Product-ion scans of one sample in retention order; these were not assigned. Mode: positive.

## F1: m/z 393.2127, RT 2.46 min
85.029|60
113.028|61
139.046|80
159.076|82
161.060|79
166.090|67
167.078|46
170.986|63
174.063|51
180.885|54
187.049|77
208.101|75
211.061|51
212.071|61
219.105|100
250.078|90
258.101|54
265.128|65
285.138|63
297.071|50
318.133|44
333.202|60
339.109|43
341.102|60
347.068|50
375.195|79
376.196|44
391.178|56

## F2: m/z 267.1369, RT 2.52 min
95.090|5
109.063|4
111.085|5
131.086|7
150.058|5
157.062|4
158.079|5
160.060|6
161.127|5
171.085|5
172.059|5
173.057|5
173.098|5
174.995|4
178.076|5
185.043|4
187.068|11
189.096|4
204.079|8
207.103|4
209.073|5
219.103|7
220.092|5
237.211|5
249.118|100
250.100|5
250.125|18
251.116|5

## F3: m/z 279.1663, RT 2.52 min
84.054|22
86.093|49
115.057|16
133.046|21
149.100|18
156.086|14
159.078|13
165.057|11
166.095|16
181.109|19
188.150|10
201.114|12
206.119|15
218.123|10
231.120|18
232.137|13
233.070|16
233.128|26
233.167|13
234.959|10
235.006|15
235.122|19
235.830|11
237.017|10
237.048|12
239.054|13
259.073|13
279.165|100

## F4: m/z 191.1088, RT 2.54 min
119.052|17
121.042|23
121.069|27
131.054|20
136.087|14
137.047|10
137.068|17
144.109|28
149.042|55
149.066|100
150.075|21
155.103|7
155.122|8
161.054|13
167.035|22
167.972|28
173.083|24
173.106|15
174.128|17
175.092|21

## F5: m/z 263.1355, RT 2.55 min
93.072|15
99.046|9
127.078|16
131.070|13
145.059|14
147.127|19
151.117|8
157.079|16
170.072|10
185.116|8
187.080|48
203.074|71
203.106|25
204.081|19
204.106|30
209.160|30
219.158|9
227.108|11
227.176|15
229.091|14
244.261|10
245.133|100
246.083|10
246.118|13
246.143|14
261.159|9
261.202|12
263.138|8

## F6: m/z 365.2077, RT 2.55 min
87.045|40
95.098|38
107.043|30
110.085|31
115.025|39
123.122|30
125.111|32
127.093|50
133.095|50
139.036|51
147.052|39
162.057|39
163.091|41
168.074|38
178.082|35
195.041|30
205.153|47
223.098|43
227.163|32
234.101|39
249.121|41
251.051|38
323.182|33
345.131|32
347.182|33
347.210|100
347.240|37
363.277|32

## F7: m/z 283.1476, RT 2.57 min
111.079|5
116.059|6
123.079|6
139.068|6
153.083|5
153.136|5
157.043|6
167.137|5
177.096|5
181.153|6
182.028|5
192.094|6
195.124|5
196.192|6
207.109|10
211.108|5
211.132|7
225.241|7
239.242|5
243.225|23
243.268|6
265.128|20
265.181|20
265.289|7
281.120|6
281.149|14
281.181|5
283.144|100

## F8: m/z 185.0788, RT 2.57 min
110.039|8
123.045|9
123.123|25
125.100|6
140.070|10
143.114|4
151.082|6
153.061|22
154.067|15
155.035|15
161.974|12
163.119|31
167.115|6
168.074|11
170.058|100
178.980|7
181.133|8

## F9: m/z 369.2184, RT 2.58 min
158.063|47
165.058|45
169.071|72
181.121|48
183.073|44
189.093|66
195.071|54
197.076|46
197.130|45
204.082|42
214.023|45
217.113|49
219.095|39
227.098|64
229.116|36
233.121|40
235.149|40
249.043|35
251.113|44
262.155|36
313.068|42
313.229|39
349.213|58
351.192|44
351.236|35
352.175|36
353.142|53
367.211|100

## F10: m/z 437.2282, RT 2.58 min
113.073|68
125.098|66
133.109|70
134.051|64
139.055|55
163.117|66
181.068|67
202.074|55
203.111|57
211.112|78
229.105|55
231.034|100
240.121|69
249.147|65
251.121|52
263.123|58
267.165|50
272.171|54
280.152|89
297.141|50
303.095|60
303.160|51
311.248|65
351.057|51
377.099|56
419.228|54
435.168|54
435.249|59

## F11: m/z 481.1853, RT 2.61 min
137.062|100
159.093|16
163.032|16
166.078|16
173.095|23
189.122|16
193.086|27
213.056|19
226.076|17
226.103|16
230.121|17
231.058|17
235.092|15
237.089|15
240.071|19
257.109|15
267.116|18
267.161|26
283.102|16
285.113|36
293.096|17
301.111|21
307.146|37
315.126|55
317.133|15
327.094|16
328.129|15
464.277|20

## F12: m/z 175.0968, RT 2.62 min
111.080|31
157.085|21
159.072|14
159.098|14
175.094|100

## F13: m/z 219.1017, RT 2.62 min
105.029|8
128.061|12
131.971|9
151.076|17
159.076|10
160.048|7
165.092|5
169.058|16
171.131|2
174.062|15
176.064|9
187.980|4
189.095|15
191.100|13
191.119|10
201.086|15
201.111|11
203.104|7
219.098|100

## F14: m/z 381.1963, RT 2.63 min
95.061|6
99.044|11
139.053|20
159.080|8
172.055|6
174.093|6
183.143|6
196.062|6
197.075|20
207.071|12
211.095|6
233.080|6
234.125|10
236.169|11
249.098|6
285.109|8
296.117|7
303.116|7
319.175|13
337.192|7
345.188|10
361.167|7
362.170|6
363.143|8
363.193|12
364.184|8
379.147|11
381.194|100

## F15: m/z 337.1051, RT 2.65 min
99.046|8
121.104|9
139.057|9
165.013|9
177.001|8
177.057|9
183.129|9
187.073|5
193.080|9
206.075|7
213.104|4
233.079|5
234.094|9
248.183|7
263.163|7
275.098|9
275.209|8
278.135|6
283.143|4
293.088|6
299.184|4
305.074|10
314.138|5
319.158|6
321.140|6
335.167|16
335.205|4
337.108|100

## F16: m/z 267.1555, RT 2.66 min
158.061|2
159.083|2
161.098|4
171.083|1
174.065|3
181.087|2
187.073|5
188.086|2
189.085|4
199.073|2
203.075|2
204.076|2
205.080|2
206.086|2
207.098|3
209.071|1
216.074|3
218.095|3
219.102|3
221.117|2
223.062|1
231.097|2
232.105|1
237.116|3
249.110|100
250.114|14
251.115|3
267.156|68

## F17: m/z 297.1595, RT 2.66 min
83.082|21
95.083|27
99.040|25
103.077|30
109.066|28
123.110|20
170.084|22
181.087|24
183.114|22
197.128|25
201.052|16
211.070|40
219.079|19
219.109|23
237.108|25
247.086|20
253.069|18
253.108|24
255.141|17
257.248|23
259.103|18
265.091|24
269.103|16
277.112|19
279.128|100
279.147|66
280.145|36
295.149|100

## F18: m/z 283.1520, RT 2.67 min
121.031|53
147.070|30
154.088|24
166.101|31
183.107|40
201.138|36
205.157|23
207.095|34
208.053|23
211.088|29
215.032|26
223.122|35
225.112|42
227.115|37
229.130|29
237.143|31
237.230|44
238.149|87
243.219|28
247.141|29
247.230|41
249.131|30
249.185|54
261.231|50
264.080|35
265.141|56
281.140|100
281.189|27

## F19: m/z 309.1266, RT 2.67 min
125.089|44
135.082|31
163.041|30
167.081|42
168.056|56
169.111|36
172.058|35
178.080|31
194.112|27
205.085|33
210.109|30
211.074|33
219.005|28
219.079|33
223.124|25
227.109|24
235.088|75
246.151|25
247.071|28
249.107|40
249.234|36
263.107|73
268.156|38
277.065|31
290.181|29
293.175|77
307.160|100
307.211|36

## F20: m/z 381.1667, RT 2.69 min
107.071|6
107.088|10
125.104|9
139.048|16
143.105|8
145.048|7
179.115|5
183.072|10
207.058|17
207.146|6
215.141|5
217.098|9
249.115|8
250.080|6
262.187|7
267.093|7
273.088|6
277.158|6
293.183|14
301.155|5
319.160|14
325.146|6
328.086|9
333.123|9
337.184|6
337.225|5
347.183|5
381.168|100

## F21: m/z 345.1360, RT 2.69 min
163.079|21
165.068|11
173.094|12
177.066|10
181.057|42
183.154|8
194.081|8
202.084|8
211.075|100
212.073|12
225.092|46
229.077|16
233.167|13
235.107|9
249.082|9
251.131|8
253.090|11
255.083|9
265.099|10
268.121|11
273.091|10
291.108|24
292.118|16
293.116|9
309.117|54
310.134|13
311.122|11
341.031|15

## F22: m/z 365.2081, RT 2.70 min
106.045|22
121.039|22
122.030|13
139.063|18
166.090|28
167.080|19
168.077|28
173.099|21
181.093|15
183.023|15
185.101|18
199.139|17
207.107|17
221.082|16
235.127|25
239.111|14
249.080|14
255.126|19
270.088|18
289.134|16
305.128|18
315.091|18
323.133|15
325.007|20
347.232|22
349.177|15
363.196|23
365.204|100

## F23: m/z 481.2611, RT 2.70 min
123.073|25
151.036|38
159.010|22
184.079|20
206.083|23
207.110|25
234.110|20
251.095|18
266.097|25
267.081|19
267.155|29
271.096|18
279.022|23
279.150|22
282.091|18
289.094|20
291.080|18
299.073|20
311.168|18
316.157|20
323.142|39
371.131|19
383.207|22
461.166|20
479.179|29
479.243|45
479.329|19
481.266|100

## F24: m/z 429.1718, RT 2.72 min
90.054|33
121.068|20
151.021|27
158.077|37
163.042|28
163.100|22
173.068|34
175.076|45
178.961|24
179.073|27
187.072|27
197.127|22
201.109|25
203.044|28
219.104|23
233.103|20
250.120|22
251.134|100
253.154|25
261.061|28
267.162|24
279.133|25
281.062|21
343.095|20
351.161|25
411.245|23
427.152|20
427.280|23

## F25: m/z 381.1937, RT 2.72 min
107.085|95
121.099|32
139.037|32
143.104|33
147.054|26
166.084|57
179.062|30
182.086|25
201.096|48
207.059|29
207.131|28
219.092|24
249.116|41
266.149|24
269.111|34
323.187|30
326.171|46
327.128|34
333.114|32
341.055|25
345.152|27
346.152|27
356.173|24
363.154|52
363.188|100
364.174|29
365.187|29
379.166|48

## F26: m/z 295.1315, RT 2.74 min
109.026|28
121.031|26
155.105|19
158.070|31
162.973|22
165.074|19
181.050|22
185.132|27
201.104|23
202.056|19
219.120|20
221.166|29
230.146|25
233.170|18
237.097|35
237.147|24
253.076|53
253.102|25
257.976|20
259.114|27
261.166|19
262.114|27
277.111|100
277.141|93
278.091|27
278.134|43
279.066|20
293.149|31

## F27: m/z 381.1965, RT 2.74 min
167.066|44
171.134|49
179.069|58
181.054|46
197.079|55
199.079|48
207.071|93
223.101|58
227.062|56
233.111|56
249.106|100
259.050|56
266.162|62
267.124|46
319.109|48
320.185|42
325.159|44
331.202|48
345.155|75
346.170|69
351.209|55
355.193|46
363.143|82
363.198|52
364.178|88
365.198|89
378.169|44
379.213|71

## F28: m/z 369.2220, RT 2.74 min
91.048|13
95.088|17
99.047|15
106.043|15
133.050|21
135.088|22
164.065|21
167.083|15
173.095|17
187.094|15
195.099|13
199.128|13
200.083|23
203.099|19
253.046|28
253.195|16
255.099|14
269.093|15
273.203|15
300.173|15
317.145|19
333.240|16
346.185|15
349.154|17
350.177|21
351.270|14
367.181|100
367.267|39

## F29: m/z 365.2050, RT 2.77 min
91.044|15
95.082|14
106.024|15
117.079|20
123.040|13
137.056|19
151.102|13
157.090|14
166.078|15
167.077|42
173.077|18
177.183|20
179.052|13
184.071|15
201.010|17
219.155|20
231.153|17
273.093|20
299.090|17
307.170|20
329.171|16
337.142|13
346.115|16
347.202|17
347.262|18
359.210|15
363.168|16
365.209|100

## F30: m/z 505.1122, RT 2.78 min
123.079|63
140.977|61
147.067|77
162.058|52
176.091|48
177.003|57
191.053|68
195.166|44
245.164|57
247.135|50
250.096|100
265.107|90
267.127|95
279.100|58
295.152|43
297.130|52
302.146|59
322.106|45
322.219|50
324.089|69
349.024|66
365.082|61
412.998|43
451.192|72
485.274|61
487.098|51
490.115|64
503.293|66

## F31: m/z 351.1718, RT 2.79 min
99.039|22
109.116|15
151.071|22
157.158|23
161.097|16
167.050|16
168.992|19
170.035|20
171.068|18
185.130|21
192.014|15
193.063|19
195.075|22
207.041|20
234.090|13
234.116|21
251.055|25
259.078|15
261.087|16
279.041|13
303.115|21
304.121|15
305.158|16
328.160|16
329.190|15
333.138|24
334.131|13
351.170|100

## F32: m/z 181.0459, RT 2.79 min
97.053|14
110.028|72
112.007|61
123.076|82
153.035|60
159.958|52
171.036|64
171.053|100
171.081|84

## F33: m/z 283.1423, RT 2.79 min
110.069|86
121.065|56
123.042|85
123.074|55
153.054|60
157.085|77
159.098|62
164.046|94
181.044|56
183.074|62
183.100|61
185.128|72
189.100|63
192.149|56
223.098|60
225.078|66
226.087|64
228.994|73
236.072|81
236.148|70
237.031|93
238.131|66
251.113|73
261.228|69
264.189|70
265.120|100
266.158|62
281.175|56

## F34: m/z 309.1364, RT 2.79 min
97.059|30
111.109|34
125.127|30
165.054|29
175.128|28
194.095|25
195.052|35
196.045|20
196.102|24
201.123|24
206.035|27
219.089|32
223.113|21
236.097|27
246.199|31
247.109|40
247.157|22
257.148|27
273.109|20
275.221|28
281.084|21
285.064|29
289.122|20
291.126|26
292.126|23
293.191|26
307.121|100
307.174|38

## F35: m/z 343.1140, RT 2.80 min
95.091|4
97.016|7
109.032|3
109.111|3
127.037|6
132.099|4
132.110|4
133.105|3
161.080|3
163.053|4
164.086|4
181.053|100
182.031|6
182.051|12
183.056|7
197.044|3
197.127|4
199.061|6
211.153|4
226.069|3
247.143|5
255.117|3
298.076|3
305.168|4
325.064|13
325.104|14
341.154|4
341.210|6

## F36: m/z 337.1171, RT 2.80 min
113.063|8
121.048|5
123.081|9
127.049|6
139.024|7
159.092|6
166.076|8
173.153|8
179.107|6
183.052|5
203.045|6
211.081|7
214.105|8
218.025|5
218.981|6
233.110|8
242.159|5
249.150|5
275.048|9
277.159|5
279.988|5
282.997|5
305.086|8
306.093|6
309.021|5
317.171|8
319.132|7
337.120|100

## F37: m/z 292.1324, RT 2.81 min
97.004|58
97.026|62
115.078|49
122.030|100
125.093|58
143.105|52
158.080|58
161.059|47
164.050|59
167.071|66
172.103|46
175.115|20
181.050|56
189.135|51
191.084|62
218.979|62
222.139|62
228.124|54
233.123|21
235.105|46
247.140|66
255.075|51
256.116|37
275.092|36

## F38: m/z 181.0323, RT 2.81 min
85.019|53
108.025|77
125.056|55
127.034|72
138.975|74
159.955|73
165.064|100
171.026|70

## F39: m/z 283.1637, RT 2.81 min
101.060|20
121.027|14
123.038|100
125.131|19
133.106|13
143.106|13
145.098|19
151.079|20
155.066|15
161.056|12
167.063|19
168.066|12
179.020|11
181.048|40
183.091|18
201.112|21
207.097|16
224.096|16
226.209|16
243.230|22
248.135|28
250.225|13
260.977|13
261.230|11
265.139|47
265.167|11
266.123|13
267.156|20

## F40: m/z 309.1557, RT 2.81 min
121.033|14
127.036|12
127.072|11
137.004|11
140.000|13
141.084|13
154.995|11
155.062|10
169.066|12
180.101|9
181.050|14
183.072|10
191.060|14
197.108|11
205.110|10
209.094|11
215.138|11
225.103|10
231.123|10
233.087|13
236.080|14
236.159|11
262.099|12
275.162|10
279.220|10
293.187|12
307.141|100
307.176|9

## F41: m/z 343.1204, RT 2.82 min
89.066|4
101.068|5
125.098|5
132.109|4
138.052|4
145.054|4
147.038|4
155.054|6
161.100|7
163.094|7
164.064|4
167.110|4
181.058|100
182.060|9
198.112|4
199.048|5
199.072|6
265.155|5
283.080|5
309.186|5
325.052|8
325.083|8
325.108|17
325.169|4
326.083|5
341.116|6
341.168|13
341.204|5

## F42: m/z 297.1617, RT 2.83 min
121.104|33
137.137|30
139.048|29
143.109|34
181.051|36
182.056|23
185.132|31
211.071|52
221.097|32
236.987|24
237.109|45
245.042|35
247.243|23
249.119|26
251.014|27
251.113|50
251.146|56
252.119|23
253.120|25
255.236|29
261.193|28
263.170|29
279.143|91
279.153|100
280.136|41
281.133|23
281.164|26
295.140|28

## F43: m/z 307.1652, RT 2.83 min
93.074|44
105.076|48
111.120|36
121.017|31
133.085|35
155.085|35
165.052|34
167.073|38
171.016|34
171.037|42
177.093|66
181.046|62
195.060|29
197.031|35
201.137|46
213.979|33
230.137|34
242.035|33
249.133|37
260.065|27
269.049|29
269.103|27
289.101|38
289.137|100
290.175|41
291.135|66
305.142|34
305.176|49

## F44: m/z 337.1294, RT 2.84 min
101.065|38
112.997|35
121.105|50
137.049|33
167.077|74
167.105|46
177.068|58
181.086|34
182.135|35
189.011|51
192.121|48
211.146|40
212.126|50
219.105|31
231.103|35
247.052|35
249.125|33
251.071|37
271.058|100
304.146|42
317.228|44
318.103|37
318.167|38
321.156|44
327.122|35
331.222|32
335.148|40
335.211|42

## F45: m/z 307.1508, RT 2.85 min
99.049|11
167.069|5
171.127|8
179.069|9
181.049|8
182.045|12
212.025|6
213.118|10
237.028|8
246.108|11
246.156|6
249.071|5
262.195|8
269.098|10
275.266|2
289.147|5
289.175|6
290.184|7
291.192|7
297.085|4
305.145|9
307.148|100

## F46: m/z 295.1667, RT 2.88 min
107.057|17
121.093|21
133.065|20
134.054|18
139.051|100
145.043|20
149.050|19
151.036|70
165.069|23
169.045|15
173.049|27
177.091|36
193.136|16
193.155|21
197.194|19
207.096|27
209.071|27
211.082|27
235.063|17
237.091|26
253.087|30
254.097|16
268.133|22
268.166|20
277.119|26
279.106|23
279.134|19
293.124|61

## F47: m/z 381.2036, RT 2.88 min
91.055|36
137.060|32
140.043|62
143.103|29
154.082|31
156.078|41
163.054|36
166.054|35
173.131|36
181.046|33
189.066|30
207.064|100
207.142|36
208.071|32
245.112|31
251.096|28
277.117|30
287.131|29
335.145|29
345.137|33
345.201|46
346.140|30
362.195|29
363.138|29
363.181|77
365.201|41
379.181|80
379.205|66

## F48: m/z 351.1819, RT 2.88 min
132.057|13
191.120|15
192.095|11
195.107|25
205.081|15
205.120|9
211.132|18
219.080|21
223.088|13
235.042|20
239.079|16
261.086|26
265.141|11
273.032|14
280.183|14
285.020|13
293.175|20
297.170|15
299.178|18
314.201|19
325.108|8
326.173|15
331.134|9
333.171|19
349.112|11
349.153|25
349.245|10
351.183|100

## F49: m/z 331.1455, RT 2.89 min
83.051|21
95.047|16
151.074|22
157.059|16
163.042|18
163.075|17
183.105|16
186.065|18
195.074|18
207.101|24
210.117|17
226.089|30
235.074|17
237.095|54
249.086|16
249.131|16
253.085|27
253.143|18
255.959|15
259.112|17
277.123|100
282.129|16
288.123|33
295.126|19
303.188|19
313.145|38
313.186|16
314.158|25

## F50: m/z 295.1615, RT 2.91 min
101.055|25
116.069|33
134.074|42
169.058|26
170.053|29
175.110|24
177.085|38
181.051|22
182.047|31
188.079|23
195.098|25
199.070|24
200.072|30
207.096|32
209.095|24
209.153|27
211.073|100
212.122|43
228.092|36
231.140|26
237.087|45
248.121|31
249.086|29
253.090|49
255.226|31
276.064|23
277.123|40
279.137|86

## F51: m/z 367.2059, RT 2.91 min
149.097|4
153.093|6
165.052|6
170.115|6
173.134|4
185.083|7
185.111|5
209.157|4
211.124|4
219.102|5
225.046|3
235.094|5
253.113|5
263.123|8
267.112|7
277.064|7
289.064|4
297.176|3
306.186|5
321.132|5
323.175|5
325.187|5
339.204|3
342.185|4
349.193|4
365.141|16
365.195|42
367.211|100

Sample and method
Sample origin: Homo sapiens
MS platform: maXis
Preparation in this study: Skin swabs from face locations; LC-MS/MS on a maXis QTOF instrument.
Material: facial skin swab
Treatment: no cleanser (washout, water only)
Time: end of washout, week 4
Project: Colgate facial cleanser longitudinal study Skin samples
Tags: Facial cleanser, skin, temporal
Accession: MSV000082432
